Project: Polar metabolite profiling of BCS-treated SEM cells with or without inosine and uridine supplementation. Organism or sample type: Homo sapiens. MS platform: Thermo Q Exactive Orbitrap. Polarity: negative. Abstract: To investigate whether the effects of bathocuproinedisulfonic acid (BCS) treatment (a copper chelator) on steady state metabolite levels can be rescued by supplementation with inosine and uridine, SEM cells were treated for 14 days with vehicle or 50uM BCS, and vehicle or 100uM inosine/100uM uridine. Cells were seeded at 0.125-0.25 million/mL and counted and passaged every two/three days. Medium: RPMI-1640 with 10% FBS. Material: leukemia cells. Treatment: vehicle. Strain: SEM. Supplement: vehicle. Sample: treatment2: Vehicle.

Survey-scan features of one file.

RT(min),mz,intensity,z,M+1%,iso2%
2.06,94.114,5.9e6,-,-,-
2.06,265.029,5.5e6,-,-,-
2.06,276.987,4.8e6,1,17,13
2.06,180.013,4.8e6,-,-,-
2.06,275.979,3.7e6,-,-,-
2.06,832.987,2.8e6,-,-,-
2.06,228.205,2.4e6,-,-,-
2.06,212.003,2.4e6,-,-,-
2.06,735.174,2.2e6,-,-,-
2.06,94.113,1.9e6,-,-,-
2.06,94.226,1.8e6,-,-,-
2.08,379.006,7.2e8,1,17,1
2.08,333.014,1.0e8,1,16,7
2.08,306.985,6.6e7,1,13,1
2.08,350.975,5.9e7,1,14,8
2.08,152.990,1.7e7,-,-,-
2.08,332.006,1.2e7,-,-,-
2.08,382.005,1.2e7,1,11,-
2.08,364.990,6.7e6,-,-,-
2.08,260.992,4.1e6,-,-,-
2.08,347.034,2.4e6,-,-,-
2.08,420.033,2.4e6,1,23,-
2.08,168.967,2.1e6,-,-,-
2.10,408.980,8.9e6,-,-,-
2.12,157.124,3.8e6,-,-,-
2.12,374.245,2.0e6,1,34,-
2.14,426.999,1.7e6,-,-,-
2.18,258.007,3.3e6,-,-,-
2.18,333.091,2.2e6,-,-,-
2.18,682.014,1.8e6,1,41,-
2.20,192.050,2.9e6,-,-,-
2.20,498.289,2.0e6,1,30,-
2.22,242.176,1.1e7,1,17,-
2.23,364.990,4.9e6,-,-,-
2.25,228.161,3.1e6,1,19,-
2.33,214.146,2.0e6,-,-,-
2.41,703.998,2.9e6,1,32,14
2.43,155.987,7.6e6,1,8,35
2.43,135.058,5.4e6,1,7,-
2.43,236.003,2.3e6,1,8,-
2.43,129.057,2.1e6,-,-,-
2.54,646.987,4.6e6,-,-,-
2.64,222.982,2.2e6,-,-,-
2.64,121.000,1.7e6,1,7,-
2.68,94.981,3.6e6,-,-,-
2.73,110.992,1.8e6,-,-,-
2.75,148.995,7.3e6,1,7,-
2.75,126.969,2.1e6,-,-,-
2.75,459.912,1.8e6,-,-,-
2.79,178.993,1.2e7,-,-,-
2.79,353.049,1.9e6,1,19,6
2.81,458.909,9.6e6,-,-,-
2.85,94.981,3.6e6,-,-,-
2.91,365.975,2.8e6,-,-,-
2.93,426.937,1.9e8,1,17,13
2.93,338.957,5.7e6,1,16,12
2.97,110.992,1.8e7,-,-,-
3.00,154.964,2.9e7,-,-,-
3.00,126.969,1.2e7,-,-,-
3.00,292.964,8.9e6,-,-,-
3.00,170.959,1.7e6,-,-,-
3.02,184.962,6.4e7,-,-,-
3.02,228.951,1.3e7,-,-,-
3.02,156.960,2.7e6,-,-,-
3.02,136.005,2.4e6,-,-,-
3.02,277.943,2.0e6,-,-,-
3.04,492.932,2.5e6,-,-,-
3.06,186.958,6.8e6,-,-,-
3.08,155.968,2.1e6,-,-,-
3.10,106.997,2.0e6,-,-,-
3.12,110.992,2.8e7,-,-,-
3.12,289.953,3.1e6,-,-,-
3.12,382.947,3.1e6,-,-,-
3.14,123.010,3.1e6,-,-,-
3.18,822.912,6.6e6,1,39,-
3.18,106.997,2.8e6,-,-,-
3.18,291.956,2.1e6,-,-,-
3.18,410.959,1.8e6,-,-,-
3.20,185.965,4.1e6,-,-,-
3.20,218.104,1.9e6,-,-,-
3.21,142.964,3.3e6,-,-,-
3.27,153.994,1.2e7,1,12,-
3.27,106.997,3.4e6,-,-,-
3.27,258.004,3.1e6,-,-,-
3.27,87.996,2.7e6,-,-,-
3.31,110.992,4.6e7,-,-,-
3.33,395.015,2.3e6,-,-,-
3.33,260.969,1.8e6,-,-,-
3.35,153.994,1.3e7,1,11,-
3.35,394.943,9.2e6,-,-,-
3.37,257.868,6.9e6,-,-,-
3.37,154.996,2.0e6,-,-,-
3.43,110.992,5.2e7,-,-,-
3.43,106.997,3.6e6,-,-,-
3.44,258.027,2.0e6,-,-,-
3.46,175.983,3.2e6,-,-,-
3.48,87.996,3.8e6,-,-,-
3.48,257.955,3.4e6,-,-,-
3.50,138.992,2.3e6,-,-,-
3.50,202.014,1.8e6,-,-,-
3.52,129.021,5.7e6,-,-,-
3.52,257.959,4.9e6,-,-,-
3.52,94.996,4.7e6,-,-,-
3.52,394.754,3.9e6,-,-,-
3.52,259.963,2.1e6,-,-,-
3.56,257.952,2.6e6,-,-,-
3.58,111.996,4.9e6,-,-,-
3.58,306.967,3.5e6,-,-,-
3.58,167.989,1.9e6,-,-,-
3.60,259.970,4.0e6,-,-,-
3.62,244.973,8.5e6,-,-,-
3.62,94.996,4.8e6,-,-,-
3.62,106.997,3.9e6,-,-,-
3.62,112.988,3.2e6,-,-,-
3.62,395.015,2.1e6,-,-,-
3.64,138.021,2.4e7,-,-,-
3.66,153.994,1.5e7,-,-,-
3.66,154.986,1.3e7,-,-,-
3.66,135.987,7.0e6,-,-,-
3.66,234.970,3.4e6,-,-,-
3.66,155.977,2.1e6,-,-,-
3.67,258.003,5.5e6,-,-,-
3.67,258.095,4.7e6,-,-,-
3.67,198.002,3.7e6,-,-,-
3.67,153.990,3.1e6,-,-,-
3.67,82.996,2.7e6,-,-,-
3.67,199.991,1.8e6,-,-,-
3.69,87.996,5.0e6,-,-,-
3.69,138.993,2.9e6,-,-,-
3.69,258.011,2.8e6,-,-,-
3.69,262.983,2.7e6,-,-,-
3.69,241.974,2.6e6,-,-,-
3.69,394.915,2.3e6,-,-,-
3.69,121.000,2.1e6,-,-,-
3.71,168.046,2.8e6,-,-,-
3.71,139.024,2.2e6,-,-,-
3.71,257.940,1.8e6,-,-,-
3.73,140.983,2.0e7,-,-,-
3.77,168.985,8.3e6,-,-,-
3.77,258.028,2.1e6,-,-,-
3.77,164.019,2.0e6,-,-,-
3.79,122.992,5.7e7,1,8,20
3.79,106.997,4.8e6,-,-,-
3.79,214.987,4.0e6,-,-,-
3.79,246.985,1.8e6,-,-,-
3.81,257.951,2.7e6,-,-,-
3.83,107.992,8.3e6,-,-,-
3.83,394.750,3.1e6,-,-,-
3.83,197.007,1.8e6,-,-,-
3.85,152.990,2.3e8,-,-,-
3.85,193.008,1.0e7,-,-,-
3.85,258.008,4.5e6,-,-,-
3.87,205.987,2.2e7,-,-,-
3.87,233.982,1.8e7,-,-,-
3.87,304.978,8.6e6,-,-,-
3.87,138.991,4.8e6,-,-,-
3.87,138.992,3.4e6,-,-,-
3.87,260.969,2.1e6,-,-,-
3.89,231.990,2.9e7,-,-,-
3.89,258.977,7.5e6,-,-,-
3.89,258.095,4.7e6,-,-,-
3.90,260.980,3.9e7,-,-,-
3.90,394.999,6.1e6,-,-,-
3.90,228.979,5.6e6,-,-,-
3.90,177.980,4.2e6,-,-,-
3.90,146.008,2.0e6,-,-,-
3.92,110.992,4.8e7,-,-,-
3.92,257.995,2.2e7,-,-,-
3.92,394.986,1.2e7,-,-,-
3.92,203.995,9.0e6,-,-,-
3.92,257.872,8.0e6,-,-,-
3.92,394.756,5.6e6,-,-,-
3.94,204.979,7.9e6,-,-,-
3.94,201.022,4.1e6,-,-,-
3.96,87.885,2.2e7,-,-,-
3.96,230.982,8.6e6,-,-,-
3.96,395.007,4.0e6,-,-,-
3.96,207.983,2.6e6,-,-,-
3.96,188.985,2.6e6,-,-,-
3.96,138.944,1.8e6,-,-,-
3.98,274.980,9.3e6,-,-,-
3.98,258.004,5.0e6,-,-,-
3.98,812.922,3.2e6,-,-,-
4.00,228.013,1.5e7,1,19,-
4.00,155.977,2.3e6,-,-,-
4.00,218.990,1.8e6,-,-,-
4.02,394.943,1.4e7,-,-,-
4.02,394.930,6.3e6,-,-,-
4.02,226.009,5.2e6,-,-,-
4.02,212.984,4.4e6,-,-,-
4.02,822.912,2.3e6,-,-,-
4.04,352.971,1.6e7,1,20,-
4.04,301.011,6.6e6,-,-,-
4.04,152.985,2.7e6,-,-,-
4.04,154.994,1.9e6,-,-,-
4.04,108.004,1.8e6,-,-,-
4.06,261.980,2.9e7,-,-,-
4.06,174.003,3.7e6,-,-,-
4.08,275.979,6.7e7,-,-,-
4.08,273.976,6.2e7,-,-,-
4.08,260.987,2.7e7,1,11,-
4.08,171.989,7.6e6,-,-,-
4.08,261.973,6.3e6,-,-,-
4.08,201.992,5.5e6,-,-,-
4.08,303.983,1.9e6,-,-,-
4.10,257.981,3.1e9,1,14,9
4.10,230.990,3.7e7,-,-,-
4.10,231.983,2.9e7,-,-,-
4.10,87.885,2.2e7,-,-,-
4.10,242.982,2.1e7,-,-,-
4.10,395.178,5.2e6,-,-,-
4.10,106.997,4.5e6,-,-,-
4.10,233.977,2.0e6,-,-,-
4.10,178.988,1.8e6,-,-,-
4.12,216.979,8.5e6,-,-,-
4.12,135.987,7.6e6,-,-,-
4.12,395.168,3.9e6,-,-,-
4.12,153.989,3.2e6,-,-,-
4.13,227.005,2.0e7,-,-,-
4.13,258.091,8.4e6,-,-,-
4.13,205.974,3.0e6,-,-,-
4.13,189.980,2.4e6,-,-,-
4.15,138.987,4.2e8,1,7,-
4.15,217.987,1.1e7,-,-,-
4.15,124.988,4.5e6,-,-,-
4.15,352.981,3.0e6,-,-,-
4.17,110.992,5.4e7,-,-,-
4.17,198.991,1.2e7,-,-,-
4.17,257.999,8.7e6,-,-,-
4.17,94.996,5.3e6,-,-,-
4.17,189.992,3.4e6,-,-,-
4.19,229.987,2.8e8,-,-,-
4.19,170.996,1.0e7,-,-,-
4.19,175.011,6.4e6,-,-,-
4.19,257.867,5.7e6,-,-,-
4.19,134.008,3.6e6,-,-,-
4.19,262.983,3.0e6,-,-,-
4.21,122.992,5.6e7,-,-,-
4.21,171.016,5.8e6,-,-,-
4.21,123.987,4.0e6,-,-,-
4.23,257.955,4.4e6,-,-,-
4.23,394.915,3.2e6,-,-,-
4.25,350.975,1.6e8,1,15,-
4.25,196.980,3.0e7,-,-,-
4.25,87.885,2.3e7,-,-,-
4.25,256.974,5.6e6,-,-,-
4.25,258.003,4.9e6,-,-,-
4.25,108.004,2.0e6,-,-,-
4.25,148.995,2.0e6,-,-,-
4.27,259.984,3.1e8,-,-,-
4.27,303.974,5.0e7,-,-,-
4.27,257.963,8.9e6,-,-,-
4.27,232.986,4.3e6,-,-,-
4.27,258.024,2.9e6,-,-,-
4.27,184.023,2.8e6,-,-,-
4.29,200.018,2.8e7,-,-,-
4.29,257.967,2.2e7,-,-,-
4.29,261.996,6.0e6,-,-,-
4.29,106.997,5.1e6,-,-,-
4.29,243.985,3.6e6,-,-,-
4.29,202.988,3.4e6,-,-,-
4.29,229.975,2.1e6,-,-,-
4.29,155.977,2.0e6,-,-,-
4.29,202.014,2.0e6,-,-,-
4.29,262.977,1.9e6,-,-,-
4.31,232.974,2.8e7,-,-,-
4.31,199.010,1.8e7,-,-,-
4.31,258.977,7.5e6,-,-,-
4.31,235.978,2.4e6,-,-,-
4.31,259.963,2.3e6,-,-,-
4.33,139.987,4.2e6,-,-,-
4.33,394.749,4.1e6,-,-,-
4.33,395.014,2.9e6,-,-,-
4.34,87.885,2.7e7,-,-,-
4.34,138.021,2.6e7,-,-,-
4.34,87.883,8.6e6,-,-,-
4.34,394.761,5.2e6,-,-,-
4.34,197.481,5.0e6,-,-,-
4.36,257.970,2.3e7,-,-,-
4.36,394.944,2.0e7,-,-,-
4.36,153.994,1.5e7,1,13,88
4.36,138.989,6.2e6,-,-,-
4.36,206.991,2.6e6,-,-,-
4.36,169.996,2.5e6,-,-,-
4.36,141.986,2.4e6,-,-,-
4.38,185.970,5.6e6,-,-,-
4.38,277.995,4.2e6,-,-,-
4.38,228.008,2.4e6,-,-,-
4.40,306.985,5.6e8,1,12,10
4.40,153.998,2.8e8,1,7,5
4.40,175.487,4.2e6,-,-,-
4.40,154.997,3.4e6,-,-,-
4.40,278.983,3.4e6,-,-,-
4.42,260.992,3.8e7,-,-,-
4.42,276.988,2.7e7,-,-,-
4.42,394.992,2.0e7,-,-,-
4.42,232.993,3.9e6,-,-,-
4.44,175.983,4.2e6,-,-,-
4.44,139.024,2.5e6,-,-,-
4.44,140.991,2.4e6,-,-,-
4.46,197.987,1.5e8,-,-,-
4.46,174.985,2.1e7,-,-,-
4.46,199.983,7.8e6,-,-,-
4.46,395.174,6.9e6,-,-,-
4.46,106.997,5.2e6,-,-,-
4.46,176.985,2.1e6,-,-,-
4.48,140.983,2.1e7,-,-,-
4.48,213.992,1.7e7,-,-,-
4.48,245.982,1.1e7,1,13,-
4.48,307.003,3.9e6,-,-,-
4.48,277.990,3.6e6,-,-,-
4.48,260.969,2.5e6,-,-,-
4.50,169.993,1.3e8,-,-,-
4.50,225.997,4.3e6,-,-,-
4.50,212.018,3.2e6,-,-,-
4.50,228.997,3.1e6,-,-,-
4.50,197.992,2.0e6,-,-,-
4.52,791.943,2.3e8,-,-,-
4.52,110.992,4.9e7,-,-,-
4.52,794.937,1.9e7,-,-,-
4.52,172.024,1.1e7,-,-,-
4.52,87.997,9.3e6,-,-,-
4.54,277.975,7.1e6,-,-,-
4.54,226.009,5.7e6,-,-,-
4.54,257.959,5.6e6,-,-,-
4.54,258.009,4.9e6,-,-,-
4.54,138.993,3.5e6,-,-,-
4.56,215.995,7.2e6,-,-,-
4.56,215.988,2.7e6,-,-,-
4.56,233.977,2.4e6,-,-,-
4.57,162.003,6.4e6,-,-,-
4.57,106.997,4.4e6,-,-,-
4.57,214.996,2.9e6,-,-,-
4.57,88.108,2.6e6,-,-,-
4.57,286.971,1.9e6,-,-,-
4.59,321.985,4.3e6,-,-,-
4.59,88.107,3.9e6,-,-,-
4.59,88.106,2.2e6,-,-,-
4.61,793.940,4.9e7,-,-,-
4.61,151.982,9.6e6,-,-,-
4.61,394.930,7.7e6,-,-,-
4.61,309.984,7.4e6,-,-,-
4.61,395.168,4.3e6,-,-,-
4.63,234.985,2.6e6,-,-,-
4.63,138.969,2.1e6,-,-,-
4.63,202.014,1.8e6,-,-,-
4.65,394.938,2.0e7,-,-,-
4.65,306.967,5.8e6,-,-,-
4.65,262.988,5.0e6,-,-,-
4.65,153.990,3.6e6,-,-,-
4.65,138.981,2.9e6,-,-,-
4.65,151.995,2.3e6,-,-,-
4.65,241.974,2.1e6,-,-,-
4.67,790.941,6.7e8,-,-,-
4.67,792.938,1.5e8,-,-,-
4.67,87.885,3.2e7,-,-,-
4.67,124.000,6.7e6,-,-,-
4.67,139.024,2.6e6,-,-,-
4.67,78.905,1.8e6,-,-,-
4.69,106.997,4.8e6,-,-,-
4.69,173.007,2.5e6,-,-,-
4.71,394.965,3.0e9,1,17,8
4.71,394.755,7.2e6,-,-,-
4.71,138.991,4.2e6,-,-,-
4.73,795.939,6.6e6,-,-,-
4.73,305.970,6.0e6,-,-,-
4.75,394.999,8.0e6,-,-,-
4.75,197.978,3.1e6,-,-,-
4.75,235.978,2.6e6,-,-,-
4.77,153.994,1.3e7,-,-,-
4.77,98.743,6.2e6,-,-,-
4.77,398.955,5.6e6,-,-,-
4.77,394.748,3.6e6,-,-,-
4.77,257.935,3.3e6,-,-,-
4.77,200.014,2.8e6,-,-,-
4.77,394.878,2.2e6,-,-,-
4.77,197.481,2.1e6,-,-,-
4.77,170.992,2.1e6,-,-,-
4.77,206.991,2.0e6,-,-,-
4.77,139.031,1.7e6,-,-,-
4.79,110.992,4.8e7,-,-,-
4.79,398.967,7.3e6,-,-,-
4.79,201.002,5.1e6,-,-,-
4.79,164.990,4.0e6,-,-,-
4.79,394.884,2.2e6,-,-,-
4.79,197.992,1.8e6,-,-,-
4.80,258.977,5.0e6,-,-,-
4.80,584.976,2.5e6,-,-,-
4.82,94.996,4.4e6,-,-,-
4.82,153.990,3.1e6,-,-,-
4.82,164.019,2.1e6,-,-,-
4.82,169.996,1.7e6,-,-,-
4.84,87.883,6.4e6,-,-,-
4.84,258.095,5.4e6,-,-,-
4.84,257.955,4.6e6,-,-,-
4.84,106.997,4.2e6,-,-,-
4.84,257.939,3.0e6,-,-,-
4.84,395.007,2.9e6,-,-,-
4.84,394.915,2.7e6,-,-,-
4.84,175.486,2.6e6,-,-,-
